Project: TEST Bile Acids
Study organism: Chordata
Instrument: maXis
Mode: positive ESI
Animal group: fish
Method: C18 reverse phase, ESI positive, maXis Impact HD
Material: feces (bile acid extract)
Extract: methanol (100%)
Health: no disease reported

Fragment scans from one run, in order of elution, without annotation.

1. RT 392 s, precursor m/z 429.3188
99.060; 2
184.073; 2
261.133; 3
294.136; 1
311.294; 11
312.297; 3
313.301; 2
324.327; 5
325.331; 2
353.950; 1
355.189; 1
371.175; 1
429.318; 100

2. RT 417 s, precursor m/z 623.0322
204.973; 4
269.936; 5
287.948; 5
289.945; 5
291.940; 4
309.951; 3
329.957; 3
331.952; 11
333.950; 4
351.960; 9
353.954; 5
373.964; 4
393.971; 23
413.976; 17
415.972; 13
455.986; 19
457.982; 7
475.993; 22
477.989; 32
478.986; 5
540.006; 100
541.010; 13
558.016; 35
559.018; 4
623.032; 89

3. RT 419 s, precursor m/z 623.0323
204.973; 4
269.936; 4
287.948; 4
289.943; 6
331.953; 12
333.948; 5
351.960; 9
353.954; 7
373.965; 4
393.970; 19
395.971; 4
413.975; 13
415.972; 13
455.987; 20
457.981; 6
475.994; 24
477.988; 42
478.990; 4
540.006; 100
541.007; 10
558.016; 37
559.019; 4
602.018; 4
623.032; 97

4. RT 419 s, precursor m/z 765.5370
125.101; 5
184.073; 17
222.900; 4
396.139; 4
540.009; 5
602.047; 4
721.970; 4
765.534; 100

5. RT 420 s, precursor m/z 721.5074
117.958; 2
184.071; 7
229.125; 2
242.189; 3
287.172; 2
397.241; 1
719.978; 2
721.508; 100

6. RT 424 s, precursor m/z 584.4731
133.085; 100
134.095; 9
163.083; 6
175.096; 6
177.115; 35
178.129; 5
193.123; 5
221.140; 12
239.145; 5
263.156; 5
283.174; 16
327.201; 6
371.226; 43
372.236; 16
373.234; 7
475.991; 5
558.028; 9
584.472; 8

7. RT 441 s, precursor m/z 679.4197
184.070; 5
267.118; 5
384.393; 2
570.314; 2
593.105; 2
677.471; 2
679.417; 100

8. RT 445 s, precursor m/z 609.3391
548.364; 4
549.355; 4
609.342; 100

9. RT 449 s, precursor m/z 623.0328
269.938; 4
287.945; 5
289.942; 7
290.926; 5
291.940; 4
329.956; 4
331.954; 10
333.950; 5
351.959; 9
353.953; 5
393.970; 22
395.967; 4
413.978; 15
415.972; 14
455.988; 20
457.983; 6
475.994; 23
477.990; 44
478.992; 4
540.007; 99
541.008; 13
558.018; 35
559.020; 5
623.032; 100

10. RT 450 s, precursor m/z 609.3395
171.019; 2
177.132; 2
607.337; 3
609.340; 100

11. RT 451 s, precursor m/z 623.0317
269.939; 4
287.950; 4
289.943; 7
291.940; 6
331.955; 12
333.950; 5
351.961; 10
353.957; 4
373.969; 5
393.971; 22
413.978; 14
415.972; 15
455.988; 22
457.984; 6
475.994; 25
477.989; 39
478.986; 5
540.007; 97
541.010; 12
558.017; 33
559.022; 4
623.033; 100

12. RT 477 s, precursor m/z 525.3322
135.118; 7
163.109; 5
213.059; 6
236.128; 9
240.274; 9
329.158; 5
522.600; 16
523.601; 11
525.334; 100

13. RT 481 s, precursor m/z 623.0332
125.992; 4
287.946; 5
289.943; 5
290.928; 4
309.953; 4
311.950; 4
329.958; 4
331.953; 12
333.951; 4
351.962; 6
353.959; 5
373.963; 4
393.969; 19
413.977; 15
415.975; 14
455.987; 16
457.984; 7
475.994; 20
477.990; 36
540.006; 97
541.009; 12
558.016; 32
559.020; 4
623.032; 100

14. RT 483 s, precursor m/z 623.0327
269.937; 5
287.949; 4
289.945; 5
291.938; 5
329.958; 4
331.954; 11
333.950; 4
351.960; 8
353.956; 5
373.964; 4
393.970; 21
395.967; 4
413.977; 15
415.972; 14
455.988; 21
457.986; 6
475.996; 21
477.990; 38
478.992; 4
540.008; 100
541.012; 13
558.017; 35
559.022; 4
623.033; 96

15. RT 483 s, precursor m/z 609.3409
184.073; 3
205.159; 3
264.272; 3
266.137; 7
277.217; 3
284.267; 3
311.290; 4
410.224; 3
609.340; 100

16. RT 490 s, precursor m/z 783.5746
146.981; 5
184.073; 100
185.077; 4
391.280; 4
393.299; 10
394.304; 2
413.265; 13
414.271; 5

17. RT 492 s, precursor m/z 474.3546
150.987; 4
155.076; 6
201.037; 4
250.100; 7
251.108; 4
362.229; 23
363.233; 14
413.263; 5
471.368; 4
474.354; 100

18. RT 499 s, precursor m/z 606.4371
149.094; 9
163.074; 10
177.127; 36
188.147; 7
189.131; 9
190.121; 12
201.132; 8
207.109; 12
217.123; 30
234.150; 12
235.134; 46
248.127; 10
258.148; 79
259.155; 14
276.159; 100
277.165; 24
283.259; 8
304.157; 10
310.306; 7
322.165; 37
323.168; 20
336.179; 51
364.173; 19
407.299; 8
434.286; 49
435.297; 14
494.308; 9
606.442; 29

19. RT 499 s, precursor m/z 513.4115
161.134; 2
210.950; 3
256.261; 8
257.271; 6
283.264; 14
284.268; 3
513.410; 100

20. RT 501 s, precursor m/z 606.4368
163.070; 22
175.115; 22
177.130; 100
217.124; 39
235.131; 25
240.051; 22
258.152; 45
259.148; 46
263.166; 45
276.153; 50
322.167; 50
336.178; 43
383.183; 26
434.285; 50
574.415; 23
603.437; 35
604.503; 25

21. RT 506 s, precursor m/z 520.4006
149.097; 9
175.115; 6
181.122; 4
190.125; 11
191.109; 10
206.116; 4
208.057; 5
208.139; 6
209.118; 11
219.100; 9
222.115; 4
232.134; 28
237.137; 5
239.151; 5
250.145; 100
251.144; 15
278.139; 22
279.141; 6
296.148; 22
297.150; 9
363.275; 7
403.349; 6
408.279; 12
517.375; 6
520.407; 31

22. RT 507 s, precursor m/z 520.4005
131.091; 2
149.094; 11
163.116; 4
181.120; 4
190.122; 9
191.109; 23
192.115; 4
208.125; 3
209.118; 10
214.122; 2
219.098; 3
232.134; 15
233.154; 2
236.120; 3
250.144; 100
251.147; 19
278.136; 23
279.142; 3
296.149; 20
297.147; 6
298.353; 3
408.275; 10
520.400; 11

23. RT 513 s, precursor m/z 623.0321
269.937; 5
287.946; 4
289.946; 5
290.928; 5
291.941; 5
309.952; 4
311.946; 4
329.959; 4
331.955; 12
351.960; 8
353.956; 4
373.966; 4
393.970; 23
395.965; 3
413.977; 14
415.971; 13
455.988; 23
457.983; 6
475.995; 23
477.989; 37
478.988; 5
540.006; 100
541.009; 12
558.018; 34
559.023; 4
623.033; 96

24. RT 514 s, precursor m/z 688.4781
184.076; 6
207.135; 3
216.104; 3
216.142; 4
223.094; 4
235.129; 7
241.192; 3
244.132; 5
251.090; 25
262.147; 7
280.150; 9
282.280; 5
290.145; 4
305.166; 4
308.150; 23
309.156; 6
311.106; 3
326.169; 5
404.210; 7
516.332; 13
517.341; 5
575.459; 3
576.359; 9
577.342; 4
628.456; 34
629.459; 19
686.464; 15
688.474; 100

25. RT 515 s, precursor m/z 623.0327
287.947; 4
289.945; 7
290.926; 4
331.954; 10
351.960; 8
353.958; 4
373.962; 4
393.970; 21
395.966; 4
413.977; 14
415.974; 13
455.988; 18
457.983; 5
475.994; 18
477.990; 33
478.985; 4
540.006; 95
541.010; 9
558.018; 27
623.033; 100

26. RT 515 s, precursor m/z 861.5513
149.060; 5
163.112; 8
205.124; 4
219.174; 9
267.121; 6
323.185; 2
415.175; 100
416.179; 24
417.180; 4
471.237; 84
472.240; 24
473.244; 4
527.300; 76
528.303; 28
529.306; 5
563.227; 21
564.233; 6
581.239; 11
582.240; 3
583.366; 5
584.366; 3
619.291; 13
620.295; 4
637.297; 4
675.352; 11
676.356; 4
731.415; 10
732.422; 4

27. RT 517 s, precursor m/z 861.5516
163.113; 18
219.175; 13
259.168; 6
267.129; 6
305.172; 7
332.190; 6
365.208; 6
376.223; 6
415.177; 100
416.180; 30
471.240; 86
472.242; 23
473.239; 7
527.301; 68
528.308; 30
529.303; 8
563.228; 30
581.239; 17
582.243; 12
583.365; 8
619.288; 8
620.282; 6
637.312; 7
638.298; 6
675.352; 7
731.410; 13
732.417; 11
787.518; 6

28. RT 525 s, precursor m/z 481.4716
109.102; 7
121.100; 7
161.128; 5
164.072; 5
198.185; 22
199.190; 5
211.041; 5
215.216; 6
225.228; 13
226.217; 100
227.217; 14
243.241; 12
281.288; 9
282.282; 64
283.285; 10
299.306; 12
310.313; 8
441.304; 5

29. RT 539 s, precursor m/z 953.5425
107.049; 5
149.059; 9
163.109; 20
164.116; 3
184.072; 3
205.122; 7
231.113; 3
287.166; 3
324.994; 4
378.187; 4
415.178; 17
416.190; 3
471.245; 5
528.295; 3
528.330; 3
563.229; 100
564.235; 29
569.295; 3
619.287; 62
620.291; 24
675.353; 47
676.362; 18
677.353; 3
712.263; 3
729.298; 3
731.417; 40
732.417; 16
733.437; 3

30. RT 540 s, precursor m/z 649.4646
167.070; 3
195.067; 3
211.061; 6
213.078; 36
231.091; 5
264.265; 6
282.284; 5
294.131; 7
304.153; 4
312.146; 3
319.190; 3
363.182; 5
365.192; 8
387.167; 3
423.203; 3
425.218; 5
475.298; 4
477.320; 9
478.334; 4
535.326; 9
537.292; 3
537.340; 20
538.273; 4
538.344; 3
589.444; 14
590.441; 4
647.452; 29
649.466; 100

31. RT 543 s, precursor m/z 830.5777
146.987; 12
184.074; 73
289.170; 5
295.114; 8
306.169; 11
332.146; 8
334.167; 24
352.175; 19
353.188; 5
540.955; 5
573.332; 5
598.409; 5
645.481; 16
646.485; 5
647.490; 6
649.522; 6
650.534; 5
658.431; 6
659.433; 6
661.470; 6
719.450; 6
770.550; 24
771.531; 5
773.501; 5
773.532; 6
828.538; 9
828.586; 7
830.576; 100

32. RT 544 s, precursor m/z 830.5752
111.055; 5
146.981; 10
184.072; 56
211.155; 4
242.155; 9
260.165; 5
267.113; 4
270.145; 5
288.160; 6
306.169; 4
307.172; 4
316.159; 12
332.146; 5
334.164; 29
335.170; 7
350.160; 4
352.173; 11
645.484; 12
649.518; 11
658.439; 7
661.446; 4
718.443; 5
752.570; 4
770.562; 18
771.565; 4
774.509; 4
828.563; 9
830.574; 100

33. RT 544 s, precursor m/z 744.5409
129.081; 3
184.071; 6
217.118; 5
220.103; 3
234.150; 11
251.090; 6
259.168; 4
288.122; 4
290.135; 5
306.130; 4
306.180; 4
308.151; 18
309.152; 12
326.164; 4
395.324; 3
520.283; 6
572.397; 8
573.403; 5
632.406; 9
633.412; 9
634.438; 5
684.511; 15
685.521; 9
702.963; 4
741.477; 4
741.562; 4
742.522; 17
744.538; 100

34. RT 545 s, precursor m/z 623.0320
269.937; 4
287.949; 5
289.945; 5
290.930; 4
291.940; 4
331.954; 12
333.951; 4
351.962; 8
353.957; 5
373.964; 4
393.973; 19
413.979; 11
415.974; 11
455.989; 17
457.985; 5
475.996; 22
477.991; 37
478.989; 5
540.008; 98
541.011; 11
558.018; 30
559.022; 4
623.034; 100

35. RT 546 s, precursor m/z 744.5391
107.967; 4
117.090; 4
184.075; 12
216.095; 5
244.140; 5
251.092; 6
252.161; 4
262.147; 5
280.149; 6
290.139; 5
291.139; 5
306.131; 6
308.151; 20
308.298; 4
309.154; 4
455.257; 3
520.292; 4
570.374; 3
572.397; 11
573.399; 6
574.390; 4
632.414; 8
633.417; 6
684.519; 33
685.519; 17
686.526; 6
742.524; 22
744.541; 100

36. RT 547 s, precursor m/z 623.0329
289.943; 6
290.928; 4
291.940; 4
331.953; 13
351.960; 8
353.955; 5
373.965; 5
393.971; 22
413.978; 14
415.971; 13
455.988; 18
457.984; 5
475.994; 23
477.989; 37
478.990; 4
540.006; 100
541.007; 9
558.016; 35
623.031; 96

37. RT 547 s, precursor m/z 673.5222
96.056; 9
111.119; 8
142.946; 6
177.087; 100
178.090; 16
191.109; 5
193.122; 32
265.179; 23
290.084; 5
337.233; 42
338.233; 14
425.317; 10
497.389; 8
671.542; 11
673.532; 7

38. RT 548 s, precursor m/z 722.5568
177.164; 8
205.089; 6
216.146; 8
234.148; 17
244.133; 20
251.091; 25
256.222; 6
259.247; 6
262.146; 34
263.145; 9
264.121; 5
269.097; 8
280.162; 9
288.119; 5
290.140; 9
308.149; 100
309.151; 18
326.154; 8
438.312; 5
467.386; 6
495.277; 9
496.263; 5
552.320; 7
663.494; 5
719.500; 5

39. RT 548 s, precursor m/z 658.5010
135.113; 2
179.070; 3
207.065; 6
225.075; 4
227.094; 4
320.122; 3
322.125; 3
416.240; 4
432.236; 7
433.281; 3
434.251; 11
435.249; 4
456.373; 3
477.316; 4
485.245; 3
544.362; 17
545.362; 4
546.375; 22
547.380; 14
548.370; 3
548.401; 3
549.386; 3
655.513; 4
656.485; 34
658.499; 100

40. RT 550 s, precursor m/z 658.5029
225.071; 3
231.063; 1
260.132; 2
265.141; 2
276.035; 2
288.136; 1
315.199; 2
417.249; 2
434.254; 6
436.261; 2
539.419; 1
546.374; 20
547.383; 8
548.384; 2
656.485; 3
658.502; 100

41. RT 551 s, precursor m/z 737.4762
133.977; 3
137.131; 3
171.115; 3
184.071; 3
345.179; 3
363.195; 3
369.009; 3
371.094; 3
391.284; 4
544.366; 3
575.426; 21
735.517; 6
737.475; 100

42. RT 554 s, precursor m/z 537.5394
109.102; 3
121.106; 4
167.053; 9
281.296; 21
282.279; 100
283.280; 24
299.061; 8
299.309; 33
300.059; 6
301.057; 7
328.124; 3
344.982; 5
365.166; 5
403.299; 3
499.380; 6

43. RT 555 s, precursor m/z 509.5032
162.135; 4
225.235; 8
226.217; 61
227.215; 7
243.241; 5
244.242; 4
253.264; 8
254.250; 100
255.252; 20
256.265; 10
271.278; 18
281.298; 22
282.279; 88
283.274; 12
299.311; 10
309.325; 16
310.313; 41
311.312; 7
405.365; 4
506.338; 6
507.461; 4
509.507; 6

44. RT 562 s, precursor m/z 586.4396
121.102; 4
125.081; 3
142.119; 3
177.128; 5
207.108; 4
210.193; 3
258.961; 3
263.165; 5
329.310; 3
338.016; 3
362.192; 9
418.249; 31
419.254; 9
474.312; 100
475.311; 17
476.314; 5
530.381; 20
531.378; 12
558.007; 10

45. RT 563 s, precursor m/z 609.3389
109.100; 5
125.091; 5
160.120; 5
190.994; 5
262.220; 4
285.033; 5
309.327; 9
310.308; 18
311.318; 5
324.285; 6
326.294; 6
327.336; 9
521.308; 5
569.364; 7
607.319; 6
607.438; 5
609.341; 100

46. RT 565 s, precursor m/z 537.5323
95.076; 3
123.118; 3
135.971; 3
217.037; 3
253.036; 4
264.269; 3
265.114; 2
265.264; 3
281.290; 7
282.280; 100
283.282; 17
299.304; 12
309.109; 4
310.306; 7
365.157; 3
365.204; 2
367.046; 2
477.328; 3
534.419; 2

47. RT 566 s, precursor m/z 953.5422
149.057; 6
163.113; 17
164.118; 4
205.122; 10
206.125; 3
415.172; 16
416.177; 3
453.227; 3
471.242; 6
527.305; 3
563.228; 100
564.229; 32
565.232; 9
569.316; 3
619.293; 56
620.292; 17
621.298; 6
675.353; 41
676.352; 20
677.363; 6
711.270; 7
712.283; 3
729.293; 6
731.413; 33
732.420; 17
733.424; 7
768.345; 3
823.414; 3

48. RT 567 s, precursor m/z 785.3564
107.049; 29
108.052; 11
123.119; 6
147.083; 10
149.059; 7
150.065; 6
163.111; 24
164.120; 6
171.089; 6
184.071; 39
185.066; 7
201.090; 7
205.123; 10
219.109; 8
219.177; 40
248.113; 6
249.110; 8
327.113; 5
415.177; 27
457.183; 10
460.201; 5
563.229; 100
564.233; 22
569.287; 6
619.304; 17
620.298; 8
712.274; 6
783.397; 6

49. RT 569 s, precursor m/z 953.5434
107.050; 5
149.060; 12
163.111; 16
164.117; 5
205.123; 10
267.129; 3
297.109; 3
415.177; 19
416.173; 5
471.234; 11
513.252; 3
527.293; 7
563.228; 100
564.235; 28
565.234; 8
619.291; 56
620.292; 17
621.300; 4
675.351; 36
676.360; 19
677.371; 7
711.280; 6
729.292; 3
731.416; 29
732.421; 12
733.422; 4
767.346; 5
768.343; 3

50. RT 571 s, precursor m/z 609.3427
115.965; 4
120.089; 3
133.107; 4
151.151; 3
182.132; 3
187.926; 4
265.183; 3
309.321; 4
310.305; 8
324.295; 3
341.150; 3
341.320; 5
606.427; 4
607.426; 4
609.341; 100

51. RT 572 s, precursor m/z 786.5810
109.099; 5
121.102; 4
125.000; 4
125.073; 5
149.142; 4
162.973; 4
184.074; 73
185.080; 8
187.029; 4
222.196; 4
224.153; 4
251.126; 4
281.104; 4
297.099; 4
350.150; 4
421.255; 4
495.259; 4
563.319; 4
601.401; 4
674.458; 16
784.001; 4
784.573; 28
784.662; 4
786.584; 100
